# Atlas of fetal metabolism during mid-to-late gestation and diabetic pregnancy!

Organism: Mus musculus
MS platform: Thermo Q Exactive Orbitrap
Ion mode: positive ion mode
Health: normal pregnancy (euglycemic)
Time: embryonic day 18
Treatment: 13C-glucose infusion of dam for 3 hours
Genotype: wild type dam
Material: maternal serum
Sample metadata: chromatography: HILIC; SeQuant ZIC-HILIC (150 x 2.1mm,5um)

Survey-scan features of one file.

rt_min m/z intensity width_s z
0.18 167.154 2.2e4 30 -
0.52 212.127 6.2e4 74 -
0.52 212.174 4.4e4 20 -
0.52 135.117 6.0e3 51 -
0.58 231.158 5.2e3 23 -
0.58 422.182 4.9e3 44 -
0.58 182.117 4.8e3 51 -
0.63 157.169 5.0e4 55 -
0.63 212.114 1.3e4 20 -
0.69 166.064 5.1e3 58 -
0.69 526.429 4.9e3 31 -
0.75 212.136 1.8e4 34 -
0.75 234.037 5.5e3 58 -
0.80 220.132 5.4e3 58 -
0.80 111.080 4.5e3 27 -
0.91 89.071 5.0e3 31 -
0.91 257.061 4.3e3 34 -
0.91 161.117 4.1e3 27 -
0.97 215.102 5.7e3 55 -
0.97 147.080 5.5e3 62 -
0.97 313.982 5.2e3 27 -
0.97 283.164 5.1e3 45 -
0.97 104.074 4.6e3 27 -
0.97 159.065 4.0e3 27 -
1.03 212.015 4.8e4 34 -
1.03 104.059 7.9e3 65 -
1.03 76.040 6.3e3 58 -
1.03 190.143 5.4e3 55 -
1.03 382.039 5.0e3 34 -
1.03 215.157 4.6e3 38 -
1.03 122.096 4.5e3 24 -
1.09 212.179 4.8e4 41 -
1.09 243.137 8.7e3 65 -
1.09 262.123 6.0e3 54 -
1.09 159.149 4.8e3 31 -
1.09 299.257 4.4e3 27 -
1.09 380.335 3.9e3 27 -
1.15 229.199 5.1e3 51 -
1.15 207.133 5.1e3 48 -
1.15 370.184 4.3e3 38 -
1.20 274.175 2.0e4 65 -
1.20 209.153 5.4e3 51 -
1.31 212.063 5.3e4 13 -
1.42 126.079 3.3e5 15 -
1.47 72.814 3.4e5 17 -
1.47 576.367 3.0e5 14 -
1.47 429.372 2.8e5 17 -
1.51 72.043 3.3e5 28 -
1.51 86.951 2.7e5 22 -
1.56 438.378 3.7e5 11 -
1.56 482.404 3.7e5 11 -
1.56 363.259 3.5e5 22 -
1.56 281.214 3.4e5 22 -
1.56 84.396 3.1e5 19 -
1.56 92.732 3.0e5 11 -
1.56 280.198 3.0e5 19 -
1.60 226.216 3.2e5 33 -
1.60 141.136 3.1e5 28 -
1.65 323.305 3.7e5 33 -
1.65 256.154 2.9e5 25 -
1.65 308.294 2.9e5 19 -
1.69 113.060 3.8e5 22 -
1.69 403.987 3.4e5 19 -
1.69 70.820 3.2e5 22 -
1.69 107.086 2.9e5 22 -
1.69 320.255 2.7e5 25 -
1.74 111.080 3.5e5 25 -
1.74 300.289 2.6e5 19 -
1.74 213.148 2.3e5 14 -
1.79 224.200 3.7e5 20 -
1.79 426.356 3.6e5 17 -
1.79 365.300 3.5e5 14 -
1.79 115.075 3.3e5 17 -
1.79 123.080 3.2e5 22 -
1.79 329.279 3.1e5 11 -
1.79 169.085 3.1e5 22 -
1.79 332.279 2.4e5 11 -
1.79 123.117 2.0e5 17 -
1.79 137.096 1.9e5 20 -
1.83 141.091 3.9e5 17 -
1.83 292.239 3.8e5 11 -
1.83 262.164 3.7e5 17 -
1.83 215.127 3.4e5 20 -
1.83 172.169 3.2e5 22 -
1.83 264.208 3.1e5 17 -
1.83 272.258 3.1e5 14 -
1.83 518.321 2.8e5 20 -
1.83 288.253 2.8e5 20 -
1.83 149.117 2.1e5 14 -
1.88 204.122 1.6e5 37 -
1.93 186.112 3.7e5 17 -
1.93 226.143 3.0e5 17 -
1.98 166.122 3.7e5 11 -
1.98 143.106 3.7e5 20 -
1.98 285.132 3.4e5 14 -
1.98 121.101 3.1e5 34 -
1.98 236.166 2.1e5 17 -
1.98 214.143 2.0e5 17 -
1.98 167.106 1.7e5 29 -
1.98 102.091 1.6e5 17 -
